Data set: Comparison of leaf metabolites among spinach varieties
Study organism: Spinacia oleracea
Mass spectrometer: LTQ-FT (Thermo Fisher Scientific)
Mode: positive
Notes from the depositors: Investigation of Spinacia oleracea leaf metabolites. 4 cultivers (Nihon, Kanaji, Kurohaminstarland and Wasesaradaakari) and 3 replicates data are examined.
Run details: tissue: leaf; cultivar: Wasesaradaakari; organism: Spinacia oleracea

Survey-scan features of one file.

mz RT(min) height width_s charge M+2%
193.034 10.06 1.7e4 5 - -
223.107 10.06 1.4e4 9 - -
409.019 10.06 1.4e4 7 - -
210.058 10.06 1.4e4 7 - -
211.064 10.06 9.5e3 9 - -
423.017 10.09 3.6e4 7 - -
182.081 10.09 2.0e4 11 - -
791.084 10.09 1.9e4 7 - -
438.980 10.09 1.5e4 9 - -
786.141 10.09 1.4e4 7 - -
906.428 10.09 1.2e4 11 2 -
204.086 10.15 8.0e3 53 - -
198.076 10.17 2.5e4 5 - -
182.081 10.17 2.3e4 9 - -
379.038 10.17 2.0e4 17 - -
223.108 10.17 1.6e4 13 - -
239.102 10.17 1.2e4 8 - -
294.264 10.17 1.2e4 48 - -
195.087 10.17 8.2e3 21 - -
524.197 10.24 7.7e3 29 - -
266.232 10.27 3.1e4 26 1 -
394.327 10.30 6.4e3 25 - -
493.116 10.33 1.1e4 54 - -
182.081 10.36 2.0e4 13 - -
249.206 10.39 1.7e4 23 - -
236.184 10.39 1.6e4 21 - -
1139.648 10.39 9.7e3 97 - -
332.133 10.42 2.0e4 10 - -
810.899 10.42 1.3e4 27 - -
189.018 10.42 5.2e3 27 - -
378.042 10.42 4.0e3 17 - -
236.186 10.42 2.9e3 15 - -
495.114 10.47 1.3e4 27 - -
188.019 10.47 6.7e3 34 - -
379.038 10.50 1.7e4 10 - -
224.185 10.50 1.0e4 19 - -
609.300 10.50 5.1e3 49 - -
173.128 10.53 1.7e4 17 - -
223.107 10.53 1.5e4 22 - -
376.042 10.53 1.1e4 66 1 -
266.232 10.56 3.1e4 9 - -
379.038 10.59 2.0e4 10 - -
182.081 10.59 1.6e4 26 - -
609.265 10.59 1.1e4 54 - -
224.185 10.59 9.7e3 8 - -
199.192 10.59 5.9e3 25 - -
405.208 10.59 4.7e3 8 - -
378.031 10.62 1.7e4 50 - -
539.620 10.62 8.2e3 32 - -
269.814 10.62 7.9e3 14 - -
607.264 10.62 6.7e3 33 - -
551.350 10.65 8.2e3 20 - -
810.433 10.70 6.5e3 18 - -
812.417 10.70 6.1e3 17 - -
236.184 10.73 1.2e4 13 - -
132.102 10.73 6.4e3 32 - -
173.129 10.73 4.5e3 20 - -
474.217 10.73 3.8e3 11 - -
307.082 10.76 2.4e4 8 2 -
249.206 10.76 1.6e4 18 - -
379.038 10.84 1.6e4 10 - -
173.128 10.87 2.7e4 41 - -
189.018 10.87 4.3e3 32 - -
540.602 10.87 4.2e3 16 - -
495.113 10.90 9.2e3 46 - -
377.041 10.93 2.8e4 34 - -
307.584 10.93 1.7e4 6 - -
1140.651 10.96 6.7e3 45 - -
199.191 10.99 4.9e3 19 - -
188.019 11.04 7.7e3 20 - -
143.118 11.04 5.9e3 46 - -
266.232 11.07 3.3e4 12 - -
810.933 11.07 7.5e3 49 - -
236.183 11.10 1.4e4 7 - -
324.207 11.10 8.9e3 24 - -
394.340 11.10 6.7e3 14 - -
224.185 11.13 1.2e4 44 - -
493.116 11.13 7.7e3 25 - -
266.232 11.16 3.0e4 16 - -
539.625 11.16 7.8e3 18 - -
726.358 11.16 5.0e3 21 - -
405.459 11.19 4.9e3 10 - -
755.062 11.22 5.5e3 14 - -
382.029 11.27 7.8e3 50 - -
469.353 11.30 1.6e4 57 - -
381.035 11.30 8.5e3 8 - -
294.264 11.33 9.4e3 8 - -
540.611 11.36 3.3e4 82 3 -
1118.720 11.40 2.3e4 97 1 -
818.912 11.40 7.3e3 25 - -
607.264 11.40 5.6e3 21 - -
207.159 11.40 4.8e3 25 - -
182.081 11.40 4.7e3 10 - -
610.210 11.43 1.7e4 53 - -
470.357 11.43 7.3e3 21 - -
811.381 11.43 7.1e3 54 - -
307.083 11.46 1.6e4 10 - -
391.284 11.46 1.3e4 42 1 -
266.232 11.51 2.9e4 23 - -
534.145 11.54 1.3e4 52 - -
